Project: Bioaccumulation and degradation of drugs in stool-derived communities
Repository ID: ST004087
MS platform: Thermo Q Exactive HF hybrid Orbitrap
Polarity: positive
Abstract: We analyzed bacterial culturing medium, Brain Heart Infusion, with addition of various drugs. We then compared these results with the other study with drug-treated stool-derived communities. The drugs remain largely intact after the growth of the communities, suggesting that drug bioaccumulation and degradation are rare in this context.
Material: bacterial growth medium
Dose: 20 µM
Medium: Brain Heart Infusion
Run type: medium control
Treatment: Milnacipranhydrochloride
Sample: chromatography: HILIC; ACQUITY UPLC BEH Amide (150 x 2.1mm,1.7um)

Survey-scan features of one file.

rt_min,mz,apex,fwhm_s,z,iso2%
1.00,202.159,1.6e6,5,-,-
1.00,62.045,1.6e6,8,-,-
1.00,287.208,1.4e6,11,-,-
1.00,657.433,1.4e6,3,-,-
1.00,248.273,1.4e6,3,-,-
1.00,62.046,1.1e6,8,-,-
1.00,205.064,1.1e6,9,-,-
1.00,493.354,1.0e6,2,-,-
1.00,174.091,8.0e5,11,-,-
1.00,273.017,7.3e5,5,-,-
1.00,174.076,6.5e5,8,-,-
1.00,72.045,5.0e5,3,-,-
1.00,144.138,4.7e5,9,-,-
1.00,253.011,4.6e5,5,-,-
1.00,374.229,4.3e5,15,-,-
1.00,470.170,4.1e5,3,-,-
1.00,263.106,3.8e5,8,-,-
1.00,228.196,3.6e5,4,-,-
1.00,131.086,8.2e5,4,-,-
1.00,164.074,6.6e5,3,-,-
1.00,378.201,6.4e5,8,-,-
1.00,231.152,5.5e5,7,-,-
1.00,413.112,5.3e5,4,-,-
1.01,169.079,2.4e6,6,-,-
1.01,298.116,1.6e6,6,-,-
1.01,224.118,8.4e5,7,-,-
1.01,231.990,8.4e5,6,-,-
1.01,291.994,6.3e5,6,-,-
1.01,345.038,5.7e5,4,-,-
1.01,280.038,3.6e5,5,-,-
1.01,115.123,3.6e5,2,-,-
1.01,281.108,3.5e5,4,-,-
1.02,331.206,1.9e6,12,-,-
1.02,398.065,1.4e6,5,1,-
1.02,265.191,1.2e6,6,-,-
1.02,386.065,8.2e5,5,-,-
1.02,176.111,7.8e5,6,-,-
1.02,173.092,4.5e5,7,-,-
1.02,539.259,3.8e5,4,-,-
1.02,357.038,1.9e6,6,-,-
1.02,277.138,1.4e6,8,-,-
1.02,259.108,1.3e6,9,-,-
1.02,184.097,1.2e6,5,-,-
1.02,456.318,1.2e6,6,-,-
1.02,107.061,5.2e5,8,-,-
1.02,218.103,3.9e5,3,-,-
1.02,75.100,3.9e5,11,-,-
1.03,223.108,4.9e5,8,-,-
1.03,472.313,4.7e5,8,-,-
1.03,277.086,3.8e5,5,-,-
1.03,571.345,3.7e5,7,-,-
1.03,277.118,1.6e6,4,-,-
1.03,274.176,6.7e5,11,-,-
1.03,154.050,6.3e5,6,-,-
1.03,243.113,4.9e5,8,-,-
1.04,146.118,2.5e6,4,-,-
1.04,352.184,1.7e6,12,-,-
1.04,247.208,1.1e6,5,-,-
1.04,345.166,9.0e5,8,-,-
1.04,188.092,6.7e5,7,-,-
1.04,413.266,5.9e5,10,-,-
1.04,522.164,5.5e5,4,-,-
1.04,371.229,3.6e5,16,-,-
1.04,289.155,3.6e5,12,-,-
1.04,110.060,3.6e5,24,-,-
1.05,245.150,2.4e6,6,1,-
1.05,449.237,2.0e6,8,1,-
1.05,128.107,9.6e5,4,-,-
1.05,186.095,9.5e5,8,-,-
1.05,202.123,8.5e5,59,-,-
1.05,212.128,7.7e5,5,-,-
1.05,289.176,7.2e5,10,-,-
1.05,465.107,6.4e5,3,-,-
1.05,283.129,5.7e5,6,-,-
1.05,205.097,4.8e5,3,-,-
1.05,241.118,4.3e5,4,-,-
1.05,183.076,3.7e5,6,-,-
1.05,197.092,3.0e6,7,1,-
1.05,257.150,2.1e6,12,-,-
1.05,139.050,1.4e6,4,-,-
1.05,217.118,7.5e5,9,-,-
1.05,473.261,4.8e5,17,-,-
1.05,648.327,4.6e5,7,-,-
1.05,465.211,4.3e5,5,-,-
1.05,197.038,4.1e5,8,-,-
1.05,375.260,3.8e5,7,-,-
1.05,368.158,3.8e5,15,-,-
1.05,333.202,3.7e5,7,-,-
1.06,140.071,2.0e6,11,-,-
1.06,507.117,1.9e6,4,-,-
1.06,236.101,9.5e5,5,-,-
1.06,299.160,5.7e5,4,-,-
1.06,281.022,4.5e5,5,-,-
1.07,453.198,3.2e6,3,1,-
1.07,198.124,2.9e6,8,1,-
1.07,440.214,1.4e6,4,1,-
1.07,158.129,5.8e5,7,-,-
1.07,322.048,3.9e6,4,1,-
1.07,163.123,3.4e6,6,1,-
1.07,249.085,1.9e6,3,-,-
1.07,363.075,9.2e5,3,-,-
1.07,232.083,6.6e5,9,-,-
1.07,268.073,6.2e5,4,-,-
1.07,240.134,4.9e5,5,-,-
1.07,79.035,3.8e5,6,-,-
1.07,185.071,3.7e5,7,-,-
1.08,229.133,3.1e6,15,-,-
1.08,186.124,2.0e6,6,1,-
1.08,229.064,1.0e6,7,-,-
1.08,222.080,6.9e5,4,-,-
1.08,165.102,5.9e5,27,-,-
1.08,508.120,4.2e5,3,-,-
1.08,103.055,3.6e5,4,-,-
1.09,261.091,3.1e6,5,-,-
1.09,60.045,2.9e6,33,-,-
1.09,541.105,5.7e5,4,-,-
1.09,198.087,5.3e5,7,-,-
1.09,439.255,4.1e5,6,-,-
1.09,96.045,4.0e5,5,-,-
1.09,472.186,4.0e5,5,-,-
1.10,438.199,2.0e6,4,1,-
1.10,247.152,9.5e5,6,-,-
1.10,460.180,8.8e5,3,-,-
1.10,247.205,1.5e6,7,1,-
1.10,248.113,1.1e6,7,-,-
1.10,356.036,6.7e5,4,-,-
1.10,214.108,6.6e5,8,-,-
1.11,526.105,6.7e5,4,-,-
1.11,509.133,6.0e5,4,-,-
1.12,232.160,1.4e6,11,1,-
1.12,493.354,1.1e6,3,-,-
1.12,138.091,8.6e5,13,-,-
1.12,230.167,8.4e5,2,-,-
1.12,116.107,8.0e5,7,-,-
1.12,492.117,7.7e5,4,-,-
1.12,92.037,4.9e5,6,-,-
1.12,279.083,4.9e5,9,-,-
1.12,173.107,4.8e5,10,-,-
1.12,246.173,4.7e5,4,-,-
1.12,207.149,3.6e5,12,-,-
1.12,229.118,4.3e6,8,1,-
1.12,247.192,4.0e6,4,-,-
1.12,234.085,3.4e6,7,-,-
1.12,247.247,2.2e6,4,-,-
1.12,247.157,2.0e6,5,-,-
1.12,247.200,1.9e6,6,-,-
1.12,247.208,1.6e6,2,1,-
1.12,129.070,1.2e6,8,-,-
1.12,176.092,1.1e6,6,-,-
1.12,62.046,9.5e5,4,-,-
1.12,230.165,5.6e5,3,-,-
1.12,264.075,5.3e5,8,-,-
1.12,231.152,4.8e5,3,-,-
1.12,190.097,4.7e5,8,-,-
1.12,230.090,4.0e5,11,-,-
1.12,251.185,3.9e5,9,-,-
1.13,158.081,3.5e6,5,-,-
1.13,491.269,2.6e6,4,1,-
1.13,247.255,2.1e6,7,1,-
1.13,324.064,1.2e6,6,-,-
1.13,181.079,7.3e5,10,-,-
1.13,105.066,6.8e5,6,-,-
1.13,72.045,4.7e5,3,-,-
1.13,230.219,4.6e5,6,-,-
1.13,140.996,3.8e5,17,-,-
1.14,247.104,1.2e6,4,-,-
1.14,248.255,5.9e5,10,-,-
1.14,128.062,5.1e5,6,-,-
1.14,193.058,1.3e6,4,-,-
1.14,253.118,9.2e5,13,-,-
1.14,136.043,6.1e5,6,-,-
1.14,404.154,5.8e5,4,-,-
1.14,98.060,4.3e5,4,-,-
1.14,315.170,4.0e5,4,-,-
1.15,247.111,4.5e6,12,-,-
1.15,84.045,7.1e5,11,-,-
1.15,494.134,5.7e5,6,-,-
1.15,153.066,1.7e6,4,-,-
1.15,213.087,8.7e5,4,-,-
1.15,477.118,8.3e5,4,1,-
1.15,198.075,4.5e5,14,-,-
1.15,328.915,4.5e5,12,-,-
1.15,353.055,4.0e5,3,-,-
1.15,355.186,3.5e5,6,-,-
1.16,152.071,1.2e6,9,-,-
1.16,235.089,4.2e5,6,-,-
1.17,166.098,3.0e6,22,1,-
1.17,215.118,2.0e6,8,1,-
1.17,248.101,2.0e6,8,-,-
1.17,100.040,1.5e6,6,-,-
1.17,312.028,1.2e6,6,-,-
1.17,307.049,1.2e6,5,-,-
1.17,129.066,9.7e5,6,-,-
1.17,271.176,7.6e5,6,-,-
1.17,251.176,7.4e5,13,-,-
1.17,423.199,7.4e5,5,-,-
1.17,258.134,6.1e5,14,-,-
1.17,213.100,5.9e5,7,-,-
1.17,509.212,5.9e5,4,-,-
1.17,445.181,5.8e5,2,-,-
1.17,117.066,4.4e5,6,-,-
1.17,303.148,4.3e5,6,-,-
1.17,250.059,4.2e5,6,-,-
1.17,97.040,3.8e5,33,-,-
1.18,267.078,4.1e6,6,1,-
1.18,260.106,1.6e6,9,1,14
1.18,283.051,1.0e6,6,-,-
1.18,233.113,7.4e5,16,-,-
1.18,61.273,6.3e5,7,-,-
1.18,487.230,5.1e5,4,-,-
1.18,61.274,4.0e5,8,-,-
1.18,293.113,2.6e6,6,-,-
1.18,283.123,4.7e5,7,-,-
1.18,95.061,3.6e5,11,-,-
1.19,250.116,1.0e6,10,-,-
1.20,314.090,9.7e5,10,-,-
1.20,282.120,4.5e6,8,-,-
1.20,263.124,1.4e6,11,-,-
1.21,206.056,7.4e5,6,-,-
1.21,294.117,4.3e5,6,-,-
1.21,281.186,3.8e5,7,-,-
1.22,156.113,9.9e5,9,-,-
1.22,197.038,3.5e5,6,-,-
1.22,111.092,4.2e6,8,1,-
1.22,139.123,1.2e6,8,-,-
1.22,214.134,8.2e5,9,-,-
1.23,222.087,6.7e5,10,-,-
1.23,376.059,5.6e5,7,-,-
1.23,323.112,4.5e5,10,-,-
1.23,573.243,3.5e5,8,-,-
1.24,211.108,2.0e6,10,1,-
1.24,127.039,1.5e6,8,-,-
1.24,321.192,1.4e6,6,1,-
1.24,177.139,6.9e5,9,-,-
1.24,295.111,6.2e5,7,-,-
1.24,231.080,5.6e5,9,-,-
1.24,182.093,4.1e5,7,-,-
1.24,278.186,4.1e5,10,-,-
1.24,333.202,3.7e5,7,-,-
1.24,298.116,4.7e6,10,1,-
1.24,69.033,4.9e5,9,-,-
1.24,235.108,3.8e5,8,-,-
1.25,120.081,2.7e6,11,-,-
1.26,88.112,4.3e6,2,-,-
1.26,242.022,3.9e5,5,-,-
1.26,69.034,3.9e5,6,-,-
1.26,210.124,3.6e5,10,-,-
1.26,231.134,1.6e6,8,1,-
1.26,239.139,8.6e5,9,-,-
1.26,259.129,6.8e5,7,-,-
1.26,260.112,5.7e5,5,-,-
1.26,167.090,4.4e5,12,-,-
1.26,156.066,3.6e5,11,-,-
1.27,301.130,4.6e6,10,1,-
1.27,169.058,2.1e6,5,-,-
1.27,230.102,1.9e6,25,-,-
1.27,446.196,1.3e6,14,1,-
1.27,311.074,9.6e5,9,-,-
1.27,537.536,4.6e5,25,-,-
1.27,468.178,3.7e5,12,-,-
1.27,188.092,3.6e5,8,-,-
1.28,342.203,4.5e6,13,1,-
1.28,197.173,2.5e6,99,-,-
1.28,227.139,4.2e5,13,-,-
1.28,160.097,3.6e5,7,-,-
1.28,207.124,6.5e5,34,-,-
1.29,316.187,1.4e6,11,-,-
1.29,195.113,1.2e6,7,-,-
1.29,224.092,5.9e5,8,-,-
1.29,227.011,4.8e5,5,-,-
1.29,102.055,4.7e5,15,-,-
1.29,263.106,4.4e5,8,-,-
1.29,146.081,3.7e5,18,-,-
1.30,132.066,1.1e6,7,-,-
1.30,140.053,4.5e5,6,-,-
1.30,344.054,3.7e5,6,-,-
1.31,108.081,3.9e5,7,-,-
1.32,241.155,2.4e6,8,-,-
1.32,223.144,1.8e6,9,1,-
1.32,144.066,5.8e5,7,-,-
1.33,90.055,2.7e6,7,-,-
1.33,181.134,1.9e6,14,-,-
1.33,159.092,5.3e5,8,-,-
1.33,168.048,5.0e5,6,-,-
1.33,170.154,4.1e5,9,-,-
1.33,338.169,4.8e5,12,-,-
1.34,364.185,5.9e5,12,-,-
1.34,286.176,4.0e5,14,-,-
1.35,201.123,1.8e6,10,1,-
1.35,184.097,6.5e5,10,-,-
1.35,228.085,4.2e5,12,-,-
1.35,253.191,3.8e5,15,-,-
1.35,201.102,1.8e6,9,-,-
1.35,136.062,1.0e6,10,-,-
1.35,397.245,9.2e5,9,1,-
1.35,255.134,4.7e5,9,-,-
1.36,161.092,2.9e6,6,-,-
1.36,125.107,8.2e5,7,-,-
1.36,180.088,6.7e5,7,-,-
1.36,143.082,4.2e5,10,-,-
1.36,223.108,3.5e5,13,-,-
1.37,252.109,4.1e6,8,1,-
1.37,197.092,1.3e6,7,-,-
1.37,115.087,8.7e5,7,-,-
1.37,249.084,8.0e5,4,-,-
1.37,125.071,3.4e6,34,-,-
1.37,118.065,1.6e6,6,-,-
1.37,251.103,8.7e5,9,-,-
1.37,172.097,7.3e5,16,-,-
1.37,169.134,7.2e5,9,-,-
1.38,190.107,1.9e6,7,-,-
1.38,322.049,1.6e6,6,1,-
1.38,507.118,6.1e5,4,1,-
1.38,257.113,5.9e5,7,-,-
1.38,263.103,4.1e5,4,-,-
1.39,60.045,2.9e6,9,-,-
1.39,90.055,2.6e6,26,-,-
1.39,72.081,2.5e6,49,-,-
1.39,414.243,4.0e5,11,-,-
1.39,254.102,3.8e5,6,-,-
1.40,250.059,6.6e5,7,-,-
1.40,222.087,5.4e5,10,-,-
1.41,316.129,1.5e6,6,1,-
1.41,492.118,8.9e5,5,1,-
1.42,435.222,1.8e6,9,1,-
1.42,273.160,4.7e5,12,-,-
1.43,413.240,2.0e6,12,-,-
1.43,193.134,1.0e6,10,1,-
1.43,142.098,7.6e5,8,-,-
1.43,430.267,6.5e5,10,1,-
1.43,390.202,4.5e5,9,-,-
1.43,299.033,4.2e5,8,-,-
1.44,128.082,3.0e6,7,1,-
1.44,246.112,1.3e6,12,-,-
1.44,150.091,8.2e5,16,-,-
1.44,127.061,7.5e5,3,-,-
1.44,213.100,7.4e5,7,-,-
1.44,195.077,4.8e6,8,1,-
1.44,125.071,4.0e6,2,-,-
1.45,312.028,1.0e6,7,-,-
1.45,110.035,9.6e5,7,-,-
1.46,127.062,7.3e5,4,-,-
1.46,240.084,6.3e5,5,-,-
1.46,353.054,3.5e5,7,-,-
1.46,417.141,3.5e5,5,-,-
1.47,218.102,4.2e6,5,1,-
1.47,206.046,1.9e6,8,-,-
1.47,248.102,1.1e6,11,-,-
1.47,307.150,6.5e5,10,-,-
1.47,214.108,5.9e5,9,-,-
1.47,128.046,3.6e5,4,-,-
1.48,225.160,1.1e6,12,1,-
1.48,125.071,4.3e6,5,-,-
1.48,312.134,2.1e6,12,1,-
1.48,215.102,1.7e6,15,1,-
1.48,111.056,1.6e6,12,-,-
1.48,395.160,5.7e5,5,-,-
1.48,244.118,3.8e5,9,-,-
1.49,200.092,1.4e6,13,1,-
1.49,127.039,1.1e6,9,-,-
1.49,267.077,1.1e6,9,1,-
1.49,222.020,9.6e5,9,-,-
1.49,186.076,6.7e5,14,-,-
1.49,311.074,4.2e5,9,-,-
1.50,125.071,3.3e6,3,-,-
1.51,229.122,9.8e5,5,-,-
1.51,572.308,7.7e5,8,-,-
1.51,338.342,4.2e5,26,-,-
1.52,154.086,2.7e6,9,-,-
1.52,178.098,1.4e6,9,-,-
1.52,154.050,4.0e5,5,-,-
1.52,104.107,4.2e6,6,1,-
1.52,105.070,2.0e6,2,-,-
1.52,290.153,1.8e6,7,-,-
1.52,118.123,1.6e6,7,-,-
1.52,181.097,1.5e6,8,-,-
1.52,247.091,1.4e6,8,-,-
1.52,181.061,1.3e6,7,-,-
1.52,142.123,1.1e6,13,-,-
1.52,426.191,8.1e5,6,1,-
1.52,218.085,7.9e5,10,-,-
1.52,287.164,7.1e5,5,-,-
1.52,198.087,6.6e5,7,-,-
1.52,228.196,3.5e5,31,-,-
1.54,191.049,3.0e6,6,-,-
1.55,246.099,3.4e6,8,1,-
1.55,94.065,2.0e6,2,-,-
1.55,125.090,8.2e5,29,-,-
1.55,134.097,5.1e5,7,-,-
1.55,202.180,4.4e5,19,-,-
1.55,558.292,4.3e5,9,-,-
1.55,268.149,3.9e5,7,-,-
1.55,61.273,3.5e5,8,-,-
1.55,130.086,3.5e6,10,-,-
1.55,230.048,1.2e6,6,-,-
1.55,273.124,4.6e5,8,-,-
1.55,433.175,4.1e5,5,-,-
1.56,145.076,1.5e6,5,-,-
1.56,332.200,8.6e5,6,1,-
1.56,305.153,4.7e5,3,-,-
